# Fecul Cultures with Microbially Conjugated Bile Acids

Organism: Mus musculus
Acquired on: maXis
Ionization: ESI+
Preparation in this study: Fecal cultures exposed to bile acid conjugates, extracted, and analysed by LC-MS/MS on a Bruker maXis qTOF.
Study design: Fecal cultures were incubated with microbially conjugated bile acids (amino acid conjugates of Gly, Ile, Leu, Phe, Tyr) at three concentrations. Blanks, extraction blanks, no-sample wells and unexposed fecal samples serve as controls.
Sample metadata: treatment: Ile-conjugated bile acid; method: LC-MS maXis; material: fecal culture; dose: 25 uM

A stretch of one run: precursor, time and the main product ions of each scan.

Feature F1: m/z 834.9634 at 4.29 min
strong (over 33%): m/z 229.1534 292.1280 421.1726 834.9647
medium (8 to 33%): m/z 136.0743 230.1575 293.1339 422.1726 440.2572 562.2159 617.2943 686.3993 730.3809 731.3751 787.3931
weak (up to 8%): m/z 181.0960 197.1306 275.1056 563.2203 618.3110 624.8846 625.3772

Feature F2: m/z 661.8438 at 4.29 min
strong (over 33%): m/z 201.1203 230.1119 245.1121 300.1898
medium (8 to 33%): m/z 173.1250 202.1238 229.1564 231.1150 244.1275 301.1891 463.2544
weak (up to 8%): m/z 136.0771 217.1428 231.1523 242.1489 246.1139 252.0922 255.1703 365.2177 560.3079 584.3256 594.3306

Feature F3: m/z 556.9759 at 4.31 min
strong (over 33%): m/z 136.0749 229.1534 292.1296
medium (8 to 33%): m/z 169.1340 181.0979 197.1308 230.1589 421.1703
weak (up to 8%): m/z 86.0949 181.0638 183.1512 227.1003 230.1101 258.1088 275.1004 281.1657 293.1270 310.2122 326.1721 404.1486 441.7685 518.2335

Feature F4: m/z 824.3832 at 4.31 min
strong (over 33%): m/z 229.1521 244.1286 440.2547 491.1747 562.2115
medium (8 to 33%): m/z 120.0826 212.1029 230.1586 360.1910 361.1913 376.1511 419.1992 441.2450 463.2536 473.1636 492.1817 534.2191 563.2198 564.2244 647.3033 822.4321
weak (up to 8%): m/z 523.2567

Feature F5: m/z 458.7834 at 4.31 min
strong (over 33%): m/z 229.1542 365.1914
medium (8 to 33%): m/z 183.1494 223.1524 230.1553 251.1470 347.1811
weak (up to 8%): m/z 83.0593 110.0695 136.0760 173.1339 193.1310 211.1391 231.1149 348.1890 366.1940 367.1979 374.2148 392.2369 393.1732 433.2588 450.2849

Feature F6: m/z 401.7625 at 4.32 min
strong (over 33%): m/z 229.1534 251.1479 364.2301
medium (8 to 33%): m/z 97.0658 110.0691 138.0666 166.0559 179.1332 183.1456 223.1530 230.1628 234.1197 252.1442 255.1197 261.1361 287.1844 296.2227 376.2036
weak (up to 8%): m/z 197.0758 221.1472 279.1469 283.1530

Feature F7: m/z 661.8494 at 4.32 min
strong (over 33%): m/z 245.1131
medium (8 to 33%): m/z 230.1161 496.3110 583.3317
weak (up to 8%): m/z 201.1249 209.0938 217.1315 229.1522 242.1520 244.1228 246.1139 300.1907 342.1733 355.1638 373.1772 397.2462 455.2630 469.2401 478.3069 497.3047 584.3261 609.3426

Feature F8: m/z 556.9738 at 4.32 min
strong (over 33%): m/z 136.0746 229.1515 292.1263
medium (8 to 33%): m/z 169.1332 181.0971 197.1263 230.1550 275.0999 421.1698
weak (up to 8%): m/z 132.1013 137.0792 147.0411 182.1040 183.1449 209.0921 258.1031 264.1325 280.1625 293.1328 310.2094 422.1719 518.2241

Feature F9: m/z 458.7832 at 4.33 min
strong (over 33%): m/z 229.1531 365.1895
medium (8 to 33%): m/z 110.0692 223.1493 230.1569 251.1480 347.1787
weak (up to 8%): m/z 178.1290 183.1075 183.1526 200.1378 207.1593 211.1449 319.1929 324.2255 348.1624 348.1887 366.1994 374.2150 376.1903 433.2820 450.2798

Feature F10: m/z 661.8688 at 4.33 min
strong (over 33%): m/z 245.1124
medium (8 to 33%): m/z 246.1165 496.3097 583.3260
weak (up to 8%): m/z 101.0715 148.0629 195.1109 201.1192 230.1086 242.1481 244.1231 263.1354 298.1761 300.1837 342.1805 355.1585 356.1501 373.1704 397.2396 455.2659 497.3078 584.3267

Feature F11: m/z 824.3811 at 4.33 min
strong (over 33%): m/z 229.1555 244.1277 360.1852 440.2480 562.2097
medium (8 to 33%): m/z 230.1565 245.1141 246.1318 441.2549 491.1709 492.1691 492.1955 523.2380 534.2150 563.2106 656.3268 822.4359
weak (up to 8%): m/z 300.1924 337.2100 358.2216 657.3140 658.3265

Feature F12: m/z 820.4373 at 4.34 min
strong (over 33%): m/z 244.1279
medium (8 to 33%): m/z 245.1276 360.1847 656.3262
weak (up to 8%): m/z 199.1451 204.0828 229.1541 246.1049 246.1340 263.1349 300.1912 357.2173 376.2135 408.1849 440.2639 473.2657 491.1694 562.2144 620.3441 621.3644 657.3307 707.3781

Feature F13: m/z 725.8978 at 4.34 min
strong (over 33%): m/z 245.1103
medium (8 to 33%): m/z 132.0986 173.1322 175.1056 186.1270 187.1059 229.1527 246.1149 263.1413 322.1334 322.1543 323.1422 342.1881 356.1377 473.2081 525.3022 583.3328 624.3642 625.3713
weak (up to 8%): m/z 86.0891 395.2754 584.3231

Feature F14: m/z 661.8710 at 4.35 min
strong (over 33%): m/z 245.1125
medium (8 to 33%): m/z 231.0961 246.1167 496.3112 583.3218
weak (up to 8%): m/z 84.0435 101.0704 201.1215 230.1156 242.1477 247.1200 298.1728 300.1905 342.1841 355.1659 365.2198 397.2490 455.2755 478.3060 497.3266 555.3208 584.3296

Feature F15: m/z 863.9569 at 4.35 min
strong (over 33%): m/z 244.1285
medium (8 to 33%): m/z 245.1301 656.3288
weak (up to 8%): m/z 136.0791 147.0738 201.1230 226.1178 227.0994 229.1490 246.1328 300.1892 301.1985 357.2115 436.2543 463.2515 464.2555 657.3282 707.3772 708.3771 709.3936

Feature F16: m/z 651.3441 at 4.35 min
strong (over 33%): m/z 231.0951
medium (8 to 33%): m/z 201.1232 230.1100 232.0995 300.1903 337.2198 365.2177
weak (up to 8%): m/z 136.0766 173.1302 202.1213 215.1366 244.1267 269.1573 301.1873 408.1955 435.2578 463.2481 560.2999 595.3053 596.3146 609.3349 610.3366

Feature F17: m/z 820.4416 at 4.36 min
strong (over 33%): m/z 244.1279
medium (8 to 33%): m/z 147.0694 204.0855 213.1558 245.1262 360.1867 620.3352 656.3258 657.3215
weak (up to 8%): m/z 189.0440 201.1289 227.0979 230.1517 231.1058 246.1316 263.1414 361.1853 364.1956 371.1959 658.3656 715.3547 782.3659

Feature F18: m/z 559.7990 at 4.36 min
strong (over 33%): m/z 229.1537
medium (8 to 33%): m/z 136.0750 173.1253 181.0970 183.1488 187.1053 195.1152 201.1237 227.1038 332.1617 339.2014 353.2523 392.1880 393.2349 410.2024 539.2626
weak (up to 8%): m/z 102.0515 212.1271 265.1076 292.1240 394.2011 461.9009

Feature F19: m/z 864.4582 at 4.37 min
strong (over 33%): m/z 244.1262
medium (8 to 33%): m/z 245.1283 463.2501 656.3209
weak (up to 8%): m/z 147.0749 201.1231 246.1331 300.1879 301.1897 357.2097 464.2547 609.3378 657.3245 658.3293 707.3748 708.3768 864.4679

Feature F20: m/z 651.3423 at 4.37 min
strong (over 33%): m/z 231.0940
medium (8 to 33%): m/z 201.1220 229.1575 230.1142 232.0947 244.1302 300.1859 337.2184 365.2153 595.3170 609.3350
weak (up to 8%): m/z 149.0181 183.1489 245.1275 252.1271 366.2069 417.2102 452.2635 463.2512 555.3054 596.3056 610.3476

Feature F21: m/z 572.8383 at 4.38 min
strong (over 33%): m/z 229.1534
medium (8 to 33%): m/z 201.1235 230.1575 244.1292 300.1895
weak (up to 8%): m/z 86.0953 120.0786 129.1016 139.0684 147.0735 173.1239 251.1504 261.1129 308.1930 343.1616 365.2137 385.2013 399.2045 413.2008 462.2939 510.2622 565.3187

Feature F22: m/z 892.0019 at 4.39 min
strong (over 33%): m/z 229.1547 534.2581 891.9988
medium (8 to 33%): m/z 230.1557 244.1201 258.1026 277.1479 383.2253 405.2094 506.2510 530.2954 535.2602 686.3996 687.4165 843.4586 844.4670 889.4794 890.4734
weak (up to 8%): m/z 249.1604 661.3572 835.4562 845.4752

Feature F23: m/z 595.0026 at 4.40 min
strong (over 33%): m/z 229.1525
medium (8 to 33%): m/z 169.1300 197.1255 226.1182 230.1542 249.1557 258.1040 277.1501 343.1611 405.2184 534.2538 535.2577 592.3130 593.3245
weak (up to 8%): m/z 101.0687 136.0724 223.0965 344.1644 406.2231 421.1691 468.2337 506.2676

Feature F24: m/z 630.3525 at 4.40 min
strong (over 33%): m/z 229.1521
medium (8 to 33%): m/z 150.0567 187.1063 227.0989 230.1549 249.1240
weak (up to 8%): m/z 152.0547 171.1462 199.1053 199.1407 215.1016 228.1042 231.1588 326.1729 439.2899 458.1762 461.2803 472.2933 475.2196 572.2847 583.3170 584.3303

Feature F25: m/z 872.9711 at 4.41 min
strong (over 33%): m/z 244.1265
medium (8 to 33%): m/z 245.1298 300.1911 656.3170 707.3613
weak (up to 8%): m/z 132.1030 201.1201 215.1347 229.1495 230.1589 235.0979 357.2133 361.1765 399.2391 463.2444 464.1761 464.2601 609.3323 657.3275 708.3568 756.8361 864.4833

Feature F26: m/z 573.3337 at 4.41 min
strong (over 33%): m/z 229.1520
medium (8 to 33%): m/z 147.0753 173.1281 201.1205 244.1247
weak (up to 8%): m/z 162.0677 183.1484 211.1398 227.0990 229.1148 230.1543 251.1503 279.1176 297.1989 300.1238 319.1667 331.1503 337.2241 414.2112 421.6816 461.2836 534.2751

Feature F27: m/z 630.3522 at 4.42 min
strong (over 33%): m/z 229.1523
medium (8 to 33%): m/z 187.1054 230.1557
weak (up to 8%): m/z 150.0563 183.1486 188.1101 215.1004 227.1013 231.1593 249.1246 251.1469 342.2350 439.2882 458.1834 461.2822 475.2186 571.2636 583.3183 607.3182 630.3523

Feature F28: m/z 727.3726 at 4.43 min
strong (over 33%): m/z 279.1331
medium (8 to 33%): m/z 280.1325 539.2469
weak (up to 8%): m/z 86.0958 183.1469 185.1288 187.1020 188.1100 211.1503 229.1518 233.1224 245.1075 261.1207 267.1582 281.1342 442.1977 504.2971 508.3064 540.2556 721.3914 724.3983 724.8955

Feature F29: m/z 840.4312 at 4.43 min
strong (over 33%): m/z 229.1518 350.1476 513.2075 612.2887
medium (8 to 33%): m/z 136.0746 230.1545 322.1547 328.2216 329.2228 351.1559 449.2188 468.1970 514.2156 515.2122 567.2509 584.2866 585.2838 613.2849 840.4399
weak (up to 8%): m/z 212.1422 235.1424 327.1301

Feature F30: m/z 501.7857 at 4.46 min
strong (over 33%): m/z 185.1643 213.1584 229.1530 383.2263
medium (8 to 33%): m/z 120.0790 136.0731 155.0799 214.1645 217.1312 230.1539 233.1275 245.1245 261.1219 268.1668 286.1733 337.2226 376.2227 384.2284 399.1998 408.1855
weak (up to 8%): m/z 262.1252 287.1812

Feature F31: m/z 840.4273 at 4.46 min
strong (over 33%): m/z 229.1538 322.1533 350.1479 513.2108 514.2153 612.2803
medium (8 to 33%): m/z 129.1027 159.0896 187.1047 230.1570 235.1418 323.1609 328.2220 351.1504 426.2072 496.1864 584.2866 613.2811 840.4300
weak (up to 8%): m/z 136.0741 515.2230 614.2868

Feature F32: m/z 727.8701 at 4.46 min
strong (over 33%): m/z 279.1301
medium (8 to 33%): m/z 229.1497 280.1375 353.1625
weak (up to 8%): m/z 157.1326 183.0804 186.1195 188.0720 202.0724 223.1074 230.1503 231.1697 281.1264 295.1358 326.0460 358.1195 416.2678 465.2633 508.3313 539.2465 539.2772 540.2444

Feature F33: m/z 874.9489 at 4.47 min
strong (over 33%): m/z 244.1265
medium (8 to 33%): m/z 229.1517 230.1588 245.1259
weak (up to 8%): m/z 121.0851 136.0750 202.1296 295.1480 302.1511 316.1463 340.9665 397.2398 463.2450 489.2537 501.2638 510.2537 519.2096 628.3464 707.3535 783.4014 867.9042 872.4435

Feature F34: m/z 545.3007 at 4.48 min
strong (over 33%): m/z 173.1258 201.1214 229.1531 300.1887 383.2247
medium (8 to 33%): m/z 202.1249 217.1300 230.1565 235.1388 245.1278 286.1728 384.2292 399.2011
weak (up to 8%): m/z 120.0789 136.0729 155.0809 174.1296 255.1665 261.1220 263.1349 301.1891 463.2520

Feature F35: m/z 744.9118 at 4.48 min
strong (over 33%): m/z 229.1528 437.2012
medium (8 to 33%): m/z 230.1552 338.1333 409.2065 438.2048 550.2795 551.2895
weak (up to 8%): m/z 169.1323 215.1357 231.1617 410.2062 441.2966 441.7556 522.2861 530.3024 607.3021 608.3054 625.3644 686.3859 687.3987 742.4506

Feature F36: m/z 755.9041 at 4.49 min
strong (over 33%): m/z 229.1519
medium (8 to 33%): m/z 169.1327 230.1571 360.1817 409.2065 437.2041 550.2800 551.2834
weak (up to 8%): m/z 166.0950 227.1014 227.1734 250.1140 282.2152 338.1329 371.2065 438.1968 522.2977 530.3085 607.2989 608.3279 686.3981 744.9338

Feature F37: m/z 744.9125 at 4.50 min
strong (over 33%): m/z 229.1528 437.2015
medium (8 to 33%): m/z 230.1556 338.1317 409.2029 438.2022 550.2832 607.3063
weak (up to 8%): m/z 169.1316 197.1247 231.1526 310.2148 339.1315 367.2268 410.2054 522.2970 530.2986 551.2853 608.3048 624.8753 625.3754 686.3922

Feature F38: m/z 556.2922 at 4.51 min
strong (over 33%): m/z 173.1268 201.1221 229.1549 300.1902
medium (8 to 33%): m/z 136.0749 242.1154 245.1316 301.1962 383.2249 400.2267
weak (up to 8%): m/z 86.0953 97.0639 120.0773 202.1291 235.1435 278.1639 337.2213 384.2287 399.2020 418.2365 455.2252 496.2470

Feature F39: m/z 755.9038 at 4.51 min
strong (over 33%): m/z 229.1508 437.1991 550.2811
medium (8 to 33%): m/z 169.1373 230.1587 263.1302 302.1469 338.1348 360.1876 409.2011 410.2072 530.2948 551.2941 755.8993
weak (up to 8%): m/z 372.2010 383.2276 438.2003 438.2242 474.2843 552.2870 608.2953 711.4084

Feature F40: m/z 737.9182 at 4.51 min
strong (over 33%): m/z 229.1535
medium (8 to 33%): m/z 215.1368 230.1566 263.1386
weak (up to 8%): m/z 87.0973 115.0888 183.1133 187.1442 231.1619 312.1578 325.1250 330.1612 331.1926 337.1641 401.2352 439.2816 531.2783 552.3659 553.3900 558.2712 667.6295 737.9214

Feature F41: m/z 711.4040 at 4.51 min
strong (over 33%): m/z 344.1805 640.3671
medium (8 to 33%): m/z 187.1063 199.1091 211.1407 227.1041 229.1547 231.1655 318.2020 323.1746 345.1793 392.1905 496.3107 508.3057 583.3195 639.3392 641.3621
weak (up to 8%): m/z 229.1198 295.1310 346.1906 497.3106 584.3318

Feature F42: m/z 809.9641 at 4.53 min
strong (over 33%): m/z 360.1893
medium (8 to 33%): m/z 229.1534 263.1378 361.1899 395.2663
weak (up to 8%): m/z 129.1002 187.1045 228.1284 233.0917 242.1660 299.1572 321.1223 322.1411 363.2114 425.1925 459.2586 524.2136 647.2940 648.3126 649.2866 679.4040 682.3868

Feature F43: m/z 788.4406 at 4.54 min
strong (over 33%): m/z 229.1533
medium (8 to 33%): m/z 187.1410 215.1372 230.1577 439.2938 530.2836
weak (up to 8%): m/z 166.0529 211.1389 217.0795 253.1245 263.7944 277.1700 300.1955 322.1541 367.1672 431.2083 440.2952 467.2534 502.2995 512.1621 552.3567 553.3854

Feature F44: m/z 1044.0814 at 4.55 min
strong (over 33%): m/z 245.1108
medium (8 to 33%): m/z 246.1113 373.1711 827.4216 828.4251
weak (up to 8%): m/z 126.0567 195.1137 355.1479 374.1757 440.2647 486.2568 536.3304 583.3116 584.3195 682.4004 728.9565 829.4374 838.5289 865.4760 926.5092 927.4926 1004.1824

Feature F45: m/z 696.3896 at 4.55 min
strong (over 33%): m/z 245.1100
medium (8 to 33%): m/z 200.1360 228.1300 246.1133 342.1772 455.2607 583.3215 584.3254
weak (up to 8%): m/z 120.0759 148.0578 201.1408 244.1309 267.1482 295.1397 314.1802 325.1875 343.1771 409.2257 472.2855 555.3159 585.3290 638.3499

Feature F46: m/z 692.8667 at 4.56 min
strong (over 33%): m/z 245.1111
medium (8 to 33%): m/z 200.1381 228.1330 295.1405 342.1727 583.3154 584.3206
weak (up to 8%): m/z 86.0954 183.1084 229.1368 246.1151 267.1457 296.1477 314.1870 355.1559 373.1645 394.2076 455.2583 472.2908 486.2723 555.3295 638.3513

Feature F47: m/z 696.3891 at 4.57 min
strong (over 33%): m/z 245.1101
medium (8 to 33%): m/z 200.1371 228.1321 246.1152 455.2583 583.3196
weak (up to 8%): m/z 101.0694 183.1129 201.1401 229.1499 247.1121 314.1826 342.1765 427.2635 456.2537 472.2847 473.2908 486.2682 555.3245 584.3248 638.3350 682.3718

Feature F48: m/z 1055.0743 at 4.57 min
strong (over 33%): m/z 245.1121 827.4304
medium (8 to 33%): m/z 246.1206 828.4274 1055.0745
weak (up to 8%): m/z 313.1228 322.1385 357.1507 373.1716 535.3185 583.3203 585.3193 647.3076 648.2961 829.4295 830.4691 904.4601 905.4561 927.4847 941.4971 1032.5964 1044.5953

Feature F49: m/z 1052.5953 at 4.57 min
strong (over 33%): m/z 245.1120 827.4239
medium (8 to 33%): m/z 246.1116 373.1675 828.4257 1043.5737
weak (up to 8%): m/z 200.1410 209.0875 322.1378 374.1721 535.3156 583.3192 647.2995 764.4126 829.4250 843.4200 865.4891 926.4853 927.5238 968.5397 1032.5806 1050.4913

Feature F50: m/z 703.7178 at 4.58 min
strong (over 33%): m/z 200.1351 245.1109
medium (8 to 33%): m/z 175.1070 228.1350 246.1154 342.1803 583.3138 584.3252
weak (up to 8%): m/z 197.1248 201.1391 242.1469 306.1467 326.1854 340.1563 356.1693 425.2057 455.2715 457.1949 585.3333 638.3517 639.3537 682.3799

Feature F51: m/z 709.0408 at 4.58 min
strong (over 33%): m/z 200.1377
medium (8 to 33%): m/z 183.1089 201.1353 228.1289 245.1106 633.6634
weak (up to 8%): m/z 104.0474 147.0712 176.1200 183.1447 229.1357 306.1523 307.1554 308.1535 455.2593 472.2891 531.3145 556.3392 588.3292 633.3306 638.3503 648.3557

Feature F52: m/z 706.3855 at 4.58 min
strong (over 33%): m/z 200.1363 245.1099
medium (8 to 33%): m/z 201.1413 228.1320 229.1360 246.1158 306.1492 308.1846 631.3134
weak (up to 8%): m/z 120.0789 183.1093 200.1080 203.0960 219.1402 232.0717 296.1962 425.2046 526.5444 583.3092 607.2036 632.3149 653.3993

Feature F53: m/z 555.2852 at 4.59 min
strong (over 33%): m/z 120.0788 223.1055
medium (8 to 33%): m/z 217.1306 219.1479 224.1112 227.1005 245.1264 247.1417 316.1663 326.1677 471.2227 473.2339
weak (up to 8%): m/z 103.0533 121.0838 220.1473 229.1157 246.1273 298.1721 318.1768 415.2332 445.2412 542.2686

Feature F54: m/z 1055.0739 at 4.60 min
strong (over 33%): m/z 245.1116 1052.5446 1053.5475
medium (8 to 33%): m/z 246.1131 588.3033 647.3066 709.3685 827.4333 828.4298 829.4318
weak (up to 8%): m/z 322.1421 344.1820 373.1743 465.2513 589.2939 648.3087 659.3215 660.3447 905.4443 906.4463 970.5300 1055.0890

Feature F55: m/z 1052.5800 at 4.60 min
strong (over 33%): m/z 245.1133 588.3005 827.4320
medium (8 to 33%): m/z 246.1156 373.1662 647.3065 709.3675 828.4261 1044.0798
weak (up to 8%): m/z 322.1474 324.1385 344.1843 535.3180 583.3232 589.2971 648.2991 659.3411 710.3763 905.4416 926.4998 1043.6019 1044.5844

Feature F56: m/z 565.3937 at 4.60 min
strong (over 33%): m/z 120.0796 565.3922
medium (8 to 33%): m/z 217.1328 219.1471 223.1056 247.1449
weak (up to 8%): m/z 121.0823 169.0956 175.1166 199.1062 227.0985 228.0995 245.1284 277.1256 316.1639 326.1694 337.2536 408.2001 445.2320 472.2207 543.2543 547.3785

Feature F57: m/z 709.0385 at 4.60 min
strong (over 33%): m/z 200.1387
medium (8 to 33%): m/z 183.1157 228.1300 245.1097 583.3253 633.3414
weak (up to 8%): m/z 183.0735 199.1494 201.1451 211.0976 215.1399 223.1115 226.1262 229.1168 229.1559 344.1794 393.1426 425.7117 591.8413 635.0206 638.3771 640.3167

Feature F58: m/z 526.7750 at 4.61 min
strong (over 33%): m/z 120.0785 199.1064 227.0986 245.1236 267.1464 295.1408 344.1797 394.2070
medium (8 to 33%): m/z 118.0821 169.0942 187.1437 217.1300 229.1144 247.1332 296.1425 316.1609 318.1836 326.1717 392.1895 443.2196 471.2170 491.2528

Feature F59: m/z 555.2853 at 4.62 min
strong (over 33%): m/z 120.0790 223.1058 227.1006
medium (8 to 33%): m/z 169.0948 217.1322 219.1448 220.1554 245.1242 247.1409 318.1772 322.1721 326.1687 471.2206
weak (up to 8%): m/z 103.0547 121.0821 224.1106 374.1812 415.2251 472.2264 473.2418 542.2639 542.3024

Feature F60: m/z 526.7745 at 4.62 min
strong (over 33%): m/z 120.0791 199.1054 217.1304 227.0993 245.1270 267.1464 295.1419 344.1777
medium (8 to 33%): m/z 118.0851 169.0946 187.1408 228.1002 229.1170 229.1493 247.1282 268.1534 296.1436 326.1743 345.1807 394.2080 465.2410 471.2262

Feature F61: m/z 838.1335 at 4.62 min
strong (over 33%): m/z 245.1108
medium (8 to 33%): m/z 246.1144 583.3264 584.3349 653.3590 654.3503 655.3642 827.4125 828.4429
weak (up to 8%): m/z 247.1251 342.1757 355.1617 373.1645 415.7013 455.2606 486.2692 585.4883 624.3789 636.3386 675.8141 683.3793 751.9380

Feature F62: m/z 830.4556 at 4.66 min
strong (over 33%): m/z 175.1060 200.1373 228.1317 322.1405 583.3222 647.3030
medium (8 to 33%): m/z 129.0988 308.1951 323.1616 326.1676 342.1780 421.2141 422.2247 467.7730 473.2085 516.8124 584.3239 630.3757 648.3096 649.2948 649.3542 809.4228

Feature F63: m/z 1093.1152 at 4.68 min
strong (over 33%): m/z 344.1784 926.4870 927.4975
medium (8 to 33%): m/z 345.1786 472.2338 473.2388 928.5213
weak (up to 8%): m/z 106.0478 125.0550 245.1069 346.1801 384.1856 447.9969 535.3279 583.3359 585.3112 912.7542 926.9366 929.5045 973.4871 1015.4224 1093.1248
